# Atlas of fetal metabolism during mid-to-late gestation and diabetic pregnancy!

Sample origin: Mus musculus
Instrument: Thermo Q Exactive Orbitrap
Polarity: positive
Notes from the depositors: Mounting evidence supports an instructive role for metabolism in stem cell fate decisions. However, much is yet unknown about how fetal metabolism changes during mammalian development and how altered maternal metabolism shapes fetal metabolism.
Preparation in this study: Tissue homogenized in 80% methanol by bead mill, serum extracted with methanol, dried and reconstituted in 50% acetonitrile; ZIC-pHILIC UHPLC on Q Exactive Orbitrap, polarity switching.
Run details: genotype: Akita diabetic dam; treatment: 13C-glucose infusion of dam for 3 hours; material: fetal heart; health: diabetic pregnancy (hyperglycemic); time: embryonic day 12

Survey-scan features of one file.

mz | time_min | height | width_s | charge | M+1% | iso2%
118.078 | 4.89 | 1.7e5 | 25 | - | - | -
150.037 | 4.89 | 1.5e5 | 16 | - | - | -
201.196 | 4.89 | 1.5e5 | 25 | - | - | -
150.078 | 4.89 | 1.4e5 | 28 | - | - | -
150.052 | 4.89 | 1.2e5 | 19 | - | - | -
235.164 | 4.89 | 1.1e5 | 25 | - | - | -
118.093 | 4.89 | 1.1e5 | 16 | - | - | -
204.104 | 4.89 | 8.7e4 | 19 | - | - | -
112.087 | 4.89 | 7.1e4 | 621 | - | - | -
204.144 | 4.89 | 5.3e4 | 41 | - | - | -
765.224 | 4.89 | 5.2e4 | 16 | - | - | -
388.189 | 4.89 | 4.4e4 | 19 | - | - | -
252.180 | 4.89 | 3.9e4 | 38 | - | - | -
514.268 | 4.89 | 3.3e4 | 22 | - | - | -
106.050 | 4.89 | 3.1e4 | 22 | - | - | -
420.142 | 4.89 | 3.0e4 | 25 | - | - | -
418.138 | 4.89 | 3.0e4 | 16 | - | - | -
341.096 | 4.89 | 2.8e4 | 25 | - | - | -
155.045 | 4.89 | 2.7e4 | 44 | - | - | -
618.181 | 4.89 | 2.3e4 | 41 | - | - | -
452.320 | 4.89 | 2.2e4 | 34 | - | - | -
151.086 | 4.89 | 1.7e4 | 38 | - | - | -
269.087 | 4.94 | 2.1e5 | 35 | 1 | 19 | -
118.104 | 4.94 | 1.7e5 | 22 | - | - | -
118.092 | 4.94 | 1.3e5 | 38 | - | - | -
118.095 | 4.94 | 1.0e5 | 28 | - | - | -
119.016 | 4.94 | 7.3e4 | 25 | - | - | -
319.114 | 4.94 | 6.6e4 | 34 | - | - | -
127.073 | 4.94 | 5.0e4 | 28 | - | - | -
150.083 | 4.94 | 4.3e4 | 12 | - | - | -
150.011 | 4.94 | 3.6e4 | 25 | - | - | -
227.063 | 4.94 | 3.3e4 | 12 | - | - | -
603.234 | 4.94 | 2.6e4 | 31 | - | - | -
248.252 | 4.94 | 2.6e4 | 28 | - | - | -
154.072 | 4.99 | 1.7e5 | 34 | - | - | -
245.015 | 4.99 | 9.8e4 | 12 | - | - | -
150.040 | 4.99 | 7.7e4 | 25 | - | - | -
838.201 | 4.99 | 6.9e4 | 47 | - | - | -
136.042 | 4.99 | 6.4e4 | 25 | - | - | -
118.076 | 4.99 | 6.0e4 | 28 | - | - | -
141.029 | 4.99 | 4.7e4 | 31 | - | - | -
102.055 | 4.99 | 4.4e4 | 56 | - | - | -
174.148 | 4.99 | 3.2e4 | 38 | - | - | -
249.146 | 4.99 | 3.1e4 | 28 | - | - | -
339.058 | 4.99 | 2.8e4 | 22 | - | - | -
293.152 | 4.99 | 2.7e4 | 12 | - | - | -
141.113 | 4.99 | 2.2e4 | 174 | - | - | -
420.196 | 4.99 | 2.0e4 | 28 | - | - | -
232.117 | 4.99 | 1.9e4 | 34 | - | - | -
118.069 | 5.04 | 1.3e5 | 38 | - | - | -
176.128 | 5.04 | 1.2e5 | 34 | - | - | -
146.060 | 5.04 | 1.2e5 | 31 | - | - | -
543.233 | 5.04 | 5.7e4 | 19 | - | - | -
118.066 | 5.04 | 5.1e4 | 44 | - | - | -
184.064 | 5.04 | 2.7e4 | 25 | - | - | -
230.149 | 5.04 | 2.3e4 | 12 | - | - | -
201.040 | 5.10 | 1.7e5 | 28 | - | - | -
82.989 | 5.10 | 9.3e4 | 16 | - | - | -
328.204 | 5.10 | 6.4e4 | 34 | - | - | -
251.196 | 5.10 | 4.7e4 | 16 | - | - | -
312.094 | 5.10 | 4.6e4 | 19 | - | - | -
409.136 | 5.10 | 4.6e4 | 22 | - | - | -
134.112 | 5.10 | 4.2e4 | 28 | - | - | -
540.176 | 5.10 | 4.2e4 | 13 | - | - | -
558.132 | 5.10 | 3.8e4 | 13 | - | - | -
170.060 | 5.10 | 3.4e4 | 25 | - | - | -
382.091 | 5.10 | 3.2e4 | 31 | - | - | -
205.065 | 5.10 | 2.9e4 | 22 | - | - | -
616.228 | 5.10 | 2.9e4 | 22 | - | - | -
327.105 | 5.10 | 2.1e4 | 16 | - | - | -
212.127 | 5.15 | 2.4e5 | 13 | - | - | -
157.060 | 5.15 | 2.3e5 | 25 | - | - | -
261.084 | 5.15 | 1.8e5 | 22 | - | - | -
205.081 | 5.15 | 1.3e5 | 31 | - | - | -
134.134 | 5.15 | 1.2e5 | 16 | - | - | -
532.190 | 5.15 | 1.0e5 | 19 | - | - | -
390.132 | 5.15 | 8.2e4 | 28 | - | - | -
201.090 | 5.15 | 7.8e4 | 25 | - | - | -
336.087 | 5.15 | 7.4e4 | 16 | - | - | -
313.175 | 5.15 | 6.2e4 | 281 | - | - | -
212.136 | 5.15 | 5.6e4 | 50 | - | - | -
613.171 | 5.15 | 5.0e4 | 19 | 1 | 53 | -
450.095 | 5.15 | 4.6e4 | 44 | - | - | -
605.185 | 5.15 | 4.6e4 | 19 | - | - | -
374.137 | 5.15 | 4.6e4 | 38 | - | - | -
366.130 | 5.15 | 4.5e4 | 19 | - | - | -
159.091 | 5.15 | 4.2e4 | 31 | - | - | -
71.050 | 5.15 | 3.4e4 | 22 | - | - | -
327.007 | 5.15 | 3.3e4 | 265 | - | - | -
134.138 | 5.15 | 3.2e4 | 25 | - | - | -
461.034 | 5.15 | 2.9e4 | 41 | - | - | -
124.097 | 5.15 | 2.4e4 | 28 | - | - | -
223.096 | 5.15 | 2.2e4 | 41 | - | - | -
149.117 | 5.15 | 2.1e4 | 57 | - | - | -
235.117 | 5.15 | 2.0e4 | 19 | - | - | -
111.081 | 5.15 | 1.8e4 | 25 | - | - | -
201.044 | 5.20 | 2.4e5 | 28 | - | - | -
201.127 | 5.20 | 2.3e5 | 25 | - | - | -
631.108 | 5.20 | 1.1e5 | 28 | - | - | -
134.158 | 5.20 | 7.7e4 | 22 | - | - | -
144.080 | 5.20 | 6.4e4 | 28 | - | - | -
86.060 | 5.20 | 6.4e4 | 209 | - | - | -
320.109 | 5.20 | 6.2e4 | 25 | - | - | -
401.006 | 5.20 | 5.9e4 | 16 | - | - | -
83.050 | 5.20 | 5.5e4 | 22 | - | - | -
183.041 | 5.20 | 5.3e4 | 22 | - | - | -
609.127 | 5.20 | 4.9e4 | 12 | - | - | -
845.144 | 5.20 | 4.8e4 | 31 | - | - | -
639.088 | 5.20 | 4.5e4 | 34 | - | - | -
154.044 | 5.20 | 4.1e4 | 159 | - | - | -
653.090 | 5.20 | 3.9e4 | 34 | - | - | -
238.107 | 5.20 | 3.6e4 | 44 | - | - | -
406.181 | 5.20 | 3.3e4 | 44 | - | - | -
184.071 | 5.20 | 3.3e4 | 50 | - | - | -
339.094 | 5.20 | 2.9e4 | 19 | - | - | -
244.117 | 5.20 | 2.8e4 | 54 | - | - | -
380.190 | 5.20 | 2.8e4 | 37 | - | - | -
266.088 | 5.20 | 2.7e4 | 31 | - | - | -
168.069 | 5.20 | 2.7e4 | 76 | - | - | -
159.076 | 5.20 | 2.3e4 | 75 | - | - | -
428.166 | 5.20 | 2.3e4 | 13 | - | - | -
223.022 | 5.20 | 2.1e4 | 22 | - | - | -
332.184 | 5.20 | 1.9e4 | 47 | - | - | -
446.063 | 5.20 | 1.7e4 | 31 | - | - | -
239.007 | 5.26 | 2.7e5 | 34 | - | - | -
119.070 | 5.26 | 2.7e5 | 25 | - | - | -
412.139 | 5.26 | 2.6e5 | 25 | 1 | 12 | -
409.082 | 5.26 | 2.5e5 | 22 | 1 | 14 | -
816.219 | 5.26 | 2.2e5 | 34 | 1 | 55 | 19
439.052 | 5.26 | 1.5e5 | 28 | - | - | -
213.123 | 5.26 | 1.4e5 | 79 | - | - | -
101.060 | 5.26 | 1.4e5 | 25 | - | - | -
82.989 | 5.26 | 1.3e5 | 19 | - | - | -
165.031 | 5.26 | 1.2e5 | 28 | - | - | -
246.109 | 5.26 | 1.1e5 | 25 | - | - | -
134.135 | 5.26 | 1.1e5 | 22 | - | - | -
634.166 | 5.26 | 9.2e4 | 37 | 1 | 23 | -
261.144 | 5.26 | 8.7e4 | 34 | - | - | -
194.048 | 5.26 | 8.3e4 | 34 | - | - | -
418.163 | 5.26 | 7.4e4 | 28 | - | - | -
162.112 | 5.26 | 6.8e4 | 47 | - | - | -
408.086 | 5.26 | 6.7e4 | 25 | - | - | -
439.182 | 5.26 | 6.5e4 | 22 | - | - | -
443.052 | 5.26 | 6.3e4 | 19 | - | - | -
839.131 | 5.26 | 6.3e4 | 22 | - | - | -
308.090 | 5.26 | 6.2e4 | 28 | - | - | -
212.108 | 5.26 | 6.0e4 | 35 | - | - | -
178.107 | 5.26 | 4.8e4 | 28 | - | - | -
174.076 | 5.26 | 4.7e4 | 28 | - | - | -
430.067 | 5.26 | 4.1e4 | 28 | - | - | -
246.133 | 5.26 | 4.0e4 | 60 | - | - | -
642.151 | 5.26 | 4.0e4 | 25 | - | - | -
134.096 | 5.26 | 3.9e4 | 19 | - | - | -
504.159 | 5.26 | 3.8e4 | 25 | - | - | -
212.120 | 5.26 | 3.7e4 | 35 | - | - | -
244.075 | 5.26 | 3.7e4 | 28 | - | - | -
861.112 | 5.26 | 3.6e4 | 31 | - | - | -
347.121 | 5.26 | 2.9e4 | 16 | - | - | -
465.034 | 5.26 | 2.8e4 | 19 | - | - | -
100.273 | 5.26 | 2.6e4 | 13 | - | - | -
231.097 | 5.26 | 2.5e4 | 22 | - | - | -
186.123 | 5.26 | 2.2e4 | 95 | - | - | -
322.052 | 5.26 | 2.2e4 | 19 | - | - | -
228.232 | 5.26 | 1.9e4 | 47 | - | - | -
201.085 | 5.30 | 2.0e5 | 25 | - | - | -
200.977 | 5.30 | 1.9e5 | 22 | - | - | -
512.164 | 5.30 | 1.6e5 | 22 | 1 | 27 | -
431.063 | 5.30 | 1.5e5 | 28 | 1 | 14 | -
279.029 | 5.30 | 1.4e5 | 34 | - | - | -
201.080 | 5.30 | 1.2e5 | 15 | - | - | -
152.047 | 5.30 | 1.1e5 | 235 | - | - | -
201.071 | 5.30 | 1.0e5 | 25 | - | - | -
201.065 | 5.30 | 9.0e4 | 25 | - | - | -
212.103 | 5.30 | 8.5e4 | 73 | - | - | -
212.116 | 5.30 | 8.4e4 | 38 | - | - | -
483.045 | 5.30 | 7.8e4 | 28 | - | - | -
204.086 | 5.30 | 7.2e4 | 37 | - | - | -
383.216 | 5.30 | 6.4e4 | 150 | - | - | -
201.037 | 5.30 | 6.0e4 | 28 | - | - | -
98.097 | 5.30 | 5.8e4 | 31 | - | - | -
295.128 | 5.30 | 4.7e4 | 28 | - | - | -
264.060 | 5.30 | 3.7e4 | 34 | - | - | -
274.104 | 5.30 | 3.7e4 | 28 | - | - | -
512.145 | 5.30 | 3.4e4 | 22 | - | - | -
823.154 | 5.30 | 3.3e4 | 13 | - | - | -
71.049 | 5.30 | 3.0e4 | 19 | - | - | -
180.159 | 5.30 | 2.1e4 | 54 | - | - | -
186.149 | 5.30 | 2.0e4 | 51 | - | - | -
141.091 | 5.30 | 1.8e4 | 22 | - | - | -
213.064 | 5.30 | 1.8e4 | 28 | - | - | -
348.141 | 5.36 | 2.7e5 | 22 | 1 | 16 | -
213.094 | 5.36 | 1.4e5 | 31 | - | - | -
134.100 | 5.36 | 1.4e5 | 31 | - | - | -
400.243 | 5.36 | 1.2e5 | 150 | - | - | -
201.129 | 5.36 | 1.2e5 | 22 | - | - | -
212.178 | 5.36 | 1.1e5 | 25 | - | - | -
212.014 | 5.36 | 1.0e5 | 16 | - | - | -
134.076 | 5.36 | 9.7e4 | 22 | - | - | -
222.097 | 5.36 | 7.9e4 | 37 | - | - | -
212.073 | 5.36 | 7.3e4 | 28 | - | - | -
134.160 | 5.36 | 6.2e4 | 28 | - | - | -
201.124 | 5.36 | 5.6e4 | 19 | - | - | -
501.055 | 5.36 | 5.1e4 | 38 | - | - | -
212.078 | 5.36 | 4.8e4 | 32 | - | - | -
661.077 | 5.36 | 4.7e4 | 31 | - | - | -
420.318 | 5.36 | 3.4e4 | 274 | - | - | -
238.128 | 5.36 | 3.2e4 | 31 | - | - | -
505.326 | 5.36 | 2.9e4 | 28 | - | - | -
342.147 | 5.36 | 2.8e4 | 25 | - | - | -
113.054 | 5.36 | 2.4e4 | 25 | - | - | -
638.335 | 5.36 | 2.4e4 | 35 | - | - | -
439.209 | 5.36 | 2.2e4 | 38 | - | - | -
782.566 | 5.36 | 1.9e4 | 22 | - | - | -
151.111 | 5.36 | 1.8e4 | 31 | - | - | -
359.184 | 5.36 | 1.8e4 | 22 | - | - | -
258.119 | 5.41 | 2.6e5 | 31 | 1 | 11 | -
282.082 | 5.41 | 1.3e5 | 28 | - | - | -
526.160 | 5.41 | 1.3e5 | 15 | - | - | -
318.150 | 5.41 | 8.2e4 | 15 | - | - | -
111.021 | 5.41 | 3.0e4 | 15 | - | - | -
525.164 | 5.41 | 2.8e4 | 12 | - | - | -
158.044 | 5.41 | 2.7e4 | 16 | - | - | -
578.176 | 5.41 | 2.7e4 | 22 | - | - | -
238.074 | 5.41 | 2.6e4 | 22 | - | - | -
320.169 | 5.41 | 2.4e4 | 22 | - | - | -
117.102 | 5.41 | 2.3e4 | 28 | - | - | -
214.126 | 5.41 | 2.3e4 | 41 | - | - | -
151.096 | 5.41 | 2.2e4 | 28 | - | - | -
529.218 | 5.46 | 1.5e5 | 19 | - | - | -
175.071 | 5.46 | 1.3e5 | 25 | - | - | -
396.107 | 5.46 | 1.1e5 | 19 | - | - | -
617.178 | 5.46 | 8.7e4 | 99 | 1 | 24 | -
129.102 | 5.46 | 7.3e4 | 28 | - | - | -
228.122 | 5.46 | 5.9e4 | 85 | - | - | -
589.219 | 5.46 | 4.0e4 | 25 | - | - | -
422.104 | 5.46 | 3.2e4 | 12 | - | - | -
210.043 | 5.46 | 3.0e4 | 19 | - | - | -
266.123 | 5.46 | 2.8e4 | 47 | - | - | -
399.357 | 5.46 | 2.7e4 | 12 | - | - | -
169.133 | 5.46 | 2.2e4 | 32 | - | - | -
497.201 | 5.46 | 1.9e4 | 22 | - | - | -
306.190 | 5.46 | 1.7e4 | 16 | - | - | -
212.086 | 5.51 | 1.9e5 | 37 | - | - | -
212.063 | 5.51 | 1.8e5 | 44 | - | - | -
356.217 | 5.51 | 1.8e5 | 22 | 1 | 17 | -
224.112 | 5.51 | 1.7e5 | 31 | - | - | -
445.060 | 5.51 | 1.5e5 | 47 | - | - | -
212.105 | 5.51 | 1.5e5 | 57 | - | - | -
358.106 | 5.51 | 1.4e5 | 22 | 1 | 24 | -
118.120 | 5.51 | 1.2e5 | 22 | - | - | -
656.147 | 5.51 | 8.7e4 | 47 | - | - | -
166.107 | 5.51 | 7.9e4 | 59 | - | - | -
159.112 | 5.51 | 7.4e4 | 31 | - | - | -
206.138 | 5.51 | 7.2e4 | 25 | - | - | -
100.040 | 5.51 | 5.6e4 | 25 | - | - | -
667.086 | 5.51 | 4.4e4 | 44 | - | - | -
704.180 | 5.51 | 3.9e4 | 16 | - | - | -
376.116 | 5.51 | 3.9e4 | 29 | - | - | -
187.180 | 5.51 | 3.7e4 | 19 | - | - | -
373.136 | 5.51 | 3.6e4 | 25 | - | - | -
164.074 | 5.51 | 3.4e4 | 19 | - | - | -
292.149 | 5.51 | 3.1e4 | 12 | - | - | -
312.164 | 5.51 | 3.1e4 | 16 | - | - | -
339.175 | 5.51 | 2.9e4 | 16 | - | - | -
164.066 | 5.51 | 2.8e4 | 92 | - | - | -
162.022 | 5.51 | 2.7e4 | 28 | - | - | -
188.091 | 5.51 | 2.6e4 | 31 | - | - | -
177.087 | 5.51 | 2.5e4 | 19 | - | - | -
604.374 | 5.51 | 2.5e4 | 19 | - | - | -
856.191 | 5.51 | 2.2e4 | 12 | - | - | -
100.112 | 5.51 | 2.1e4 | 41 | - | - | -
235.128 | 5.51 | 2.1e4 | 13 | - | - | -
245.076 | 5.51 | 2.0e4 | 13 | - | - | -
600.158 | 5.51 | 2.0e4 | 12 | - | - | -
213.159 | 5.51 | 1.9e4 | 19 | - | - | -
226.107 | 5.51 | 1.9e4 | 28 | - | - | -
430.253 | 5.51 | 1.7e4 | 13 | - | - | -
200.121 | 5.51 | 1.3e4 | 13 | - | - | -
194.102 | 5.56 | 1.8e5 | 25 | 1 | 10 | 22
282.119 | 5.56 | 1.4e5 | 25 | - | - | -
400.114 | 5.56 | 1.2e5 | 32 | - | - | -
455.179 | 5.56 | 8.2e4 | 35 | - | - | -
212.011 | 5.56 | 7.9e4 | 58 | - | - | -
244.111 | 5.56 | 4.1e4 | 22 | - | - | -
500.295 | 5.56 | 3.4e4 | 19 | - | - | -
301.010 | 5.56 | 2.9e4 | 50 | - | - | -
839.204 | 5.56 | 2.8e4 | 25 | - | - | -
198.123 | 5.56 | 2.0e4 | 32 | - | - | -
512.098 | 5.56 | 1.5e4 | 19 | - | - | -
118.083 | 5.62 | 1.1e5 | 26 | - | - | -
212.057 | 5.62 | 9.6e4 | 22 | - | - | -
245.015 | 5.62 | 9.0e4 | 25 | - | - | -
733.253 | 5.62 | 8.8e4 | 22 | 1 | 60 | -
341.173 | 5.62 | 8.2e4 | 19 | - | - | -
269.135 | 5.62 | 6.8e4 | 10 | - | - | -
352.170 | 5.62 | 4.8e4 | 13 | - | - | -
487.177 | 5.62 | 3.8e4 | 16 | - | - | -
504.136 | 5.62 | 3.4e4 | 19 | - | - | -
286.114 | 5.62 | 3.1e4 | 35 | - | - | -
155.056 | 5.62 | 2.5e4 | 22 | - | - | -
467.041 | 5.62 | 1.8e4 | 16 | - | - | -
384.179 | 5.62 | 1.8e4 | 23 | - | - | -
84.081 | 5.62 | 1.7e4 | 22 | - | - | -
244.128 | 5.67 | 7.5e4 | 29 | 1 | 23 | -
212.175 | 5.67 | 6.7e4 | 45 | - | - | -
216.123 | 5.67 | 5.1e4 | 29 | - | - | -
212.050 | 5.67 | 4.5e4 | 13 | - | - | -
166.072 | 5.67 | 3.7e4 | 26 | - | - | -
422.181 | 5.67 | 3.3e4 | 25 | - | - | -
235.092 | 5.67 | 3.3e4 | 19 | - | - | -
266.074 | 5.67 | 3.2e4 | 26 | - | - | -
217.068 | 5.67 | 3.0e4 | 16 | - | - | -
181.049 | 5.67 | 3.0e4 | 32 | - | - | -
171.089 | 5.67 | 2.5e4 | 29 | - | - | -
104.082 | 5.67 | 1.3e4 | 16 | - | - | -
185.164 | 5.72 | 1.7e5 | 32 | - | - | -
786.162 | 5.72 | 7.5e4 | 23 | 1 | 36 | -
147.076 | 5.72 | 4.5e4 | 70 | - | - | -
456.102 | 5.72 | 4.2e4 | 29 | - | - | -
359.155 | 5.72 | 3.7e4 | 13 | - | - | -
402.132 | 5.72 | 2.7e4 | 23 | - | - | -
354.078 | 5.72 | 2.7e4 | 23 | - | - | -
167.091 | 5.72 | 2.0e4 | 13 | - | - | -
267.119 | 5.77 | 1.2e5 | 23 | 1 | 13 | -
203.102 | 5.77 | 7.4e4 | 36 | - | - | -
381.179 | 5.77 | 5.8e4 | 23 | - | - | -
360.121 | 5.77 | 2.5e4 | 36 | - | - | -
350.154 | 5.77 | 2.1e4 | 20 | - | - | -
404.147 | 5.77 | 1.8e4 | 26 | - | - | -
477.160 | 5.77 | 1.6e4 | 13 | - | - | -
115.050 | 5.83 | 1.2e5 | 26 | - | - | -
203.139 | 5.83 | 1.1e5 | 29 | - | - | -
116.170 | 5.83 | 7.5e4 | 13 | - | - | -
257.073 | 5.83 | 6.1e4 | 26 | - | - | -
267.058 | 5.83 | 4.9e4 | 20 | - | - | -
163.039 | 5.83 | 3.2e4 | 33 | - | - | -
190.012 | 5.83 | 3.1e4 | 17 | - | - | -
97.992 | 5.83 | 2.2e4 | 23 | - | - | -
468.160 | 5.83 | 1.7e4 | 13 | - | - | -
116.105 | 5.89 | 2.5e5 | 26 | - | - | -
160.097 | 5.89 | 2.5e5 | 29 | 1 | 8 | -
189.123 | 5.89 | 2.5e5 | 29 | 1 | 10 | -
354.201 | 5.89 | 1.3e5 | 33 | 1 | 23 | -
248.123 | 5.89 | 9.8e4 | 23 | - | - | -
174.038 | 5.89 | 8.9e4 | 23 | - | - | -
498.279 | 5.89 | 6.2e4 | 26 | - | - | -
422.158 | 5.89 | 5.4e4 | 32 | - | - | -
154.026 | 5.89 | 4.2e4 | 26 | - | - | -
371.121 | 5.89 | 4.0e4 | 33 | - | - | -
224.091 | 5.89 | 2.6e4 | 29 | - | - | -
339.620 | 5.89 | 2.5e4 | 23 | - | - | -
227.079 | 5.89 | 2.3e4 | 14 | - | - | -
273.047 | 5.89 | 2.2e4 | 26 | - | - | -
245.149 | 5.89 | 2.2e4 | 51 | - | - | -
428.238 | 5.89 | 2.0e4 | 20 | - | - | -
174.148 | 5.89 | 1.6e4 | 26 | - | - | -
731.238 | 5.95 | 1.5e5 | 30 | 1 | 56 | -
445.164 | 5.95 | 1.4e5 | 36 | - | - | -
113.108 | 5.95 | 1.4e5 | 23 | - | - | -
254.123 | 5.95 | 1.2e5 | 30 | - | - | -
160.034 | 5.95 | 9.0e4 | 30 | - | - | -
211.105 | 5.95 | 5.8e4 | 23 | - | - | -
123.044 | 5.95 | 5.7e4 | 19 | - | - | -
119.049 | 5.95 | 5.4e4 | 23 | - | - | -
219.133 | 5.95 | 4.5e4 | 39 | - | - | -
253.115 | 5.95 | 4.4e4 | 23 | - | - | -
260.196 | 5.95 | 4.1e4 | 23 | - | - | -
279.100 | 5.95 | 3.3e4 | 26 | - | - | -
182.054 | 5.95 | 3.2e4 | 16 | - | - | -
397.341 | 5.95 | 3.0e4 | 20 | - | - | -
190.049 | 5.95 | 2.5e4 | 64 | - | - | -
468.242 | 5.95 | 2.2e4 | 169 | - | - | -
365.206 | 5.95 | 2.0e4 | 38 | - | - | -
165.054 | 6.00 | 2.7e5 | 26 | - | - | -
343.233 | 6.00 | 1.7e5 | 23 | 1 | 18 | -
364.091 | 6.00 | 1.3e5 | 23 | - | - | -
198.088 | 6.00 | 1.3e5 | 23 | - | - | -
286.175 | 6.00 | 1.2e5 | 33 | - | - | -
284.098 | 6.00 | 1.1e5 | 36 | - | - | -
116.171 | 6.00 | 9.4e4 | 16 | - | - | -
226.044 | 6.00 | 9.0e4 | 26 | - | - | -
306.080 | 6.00 | 7.4e4 | 23 | - | - | -
231.062 | 6.00 | 5.9e4 | 23 | - | - | -
120.084 | 6.00 | 5.3e4 | 23 | - | - | -
147.044 | 6.00 | 5.3e4 | 23 | - | - | -
204.063 | 6.00 | 5.1e4 | 20 | - | - | -
288.202 | 6.00 | 3.6e4 | 58 | - | - | -
253.044 | 6.00 | 3.3e4 | 16 | - | - | -
346.125 | 6.00 | 2.9e4 | 16 | - | - | -
133.079 | 6.00 | 2.6e4 | 48 | - | - | -
220.037 | 6.00 | 2.5e4 | 13 | - | - | -
386.073 | 6.00 | 2.3e4 | 20 | - | - | -
116.060 | 6.05 | 1.1e5 | 26 | - | - | -
393.167 | 6.05 | 6.3e4 | 36 | - | - | -
90.092 | 6.05 | 3.7e4 | 49 | - | - | -
182.108 | 6.05 | 3.1e4 | 19 | - | - | -
382.125 | 6.05 | 2.6e4 | 23 | - | - | -
229.154 | 6.11 | 2.7e5 | 29 | 1 | 14 | -
160.110 | 6.11 | 1.5e5 | 13 | - | - | -
172.120 | 6.11 | 1.2e5 | 26 | - | - | -
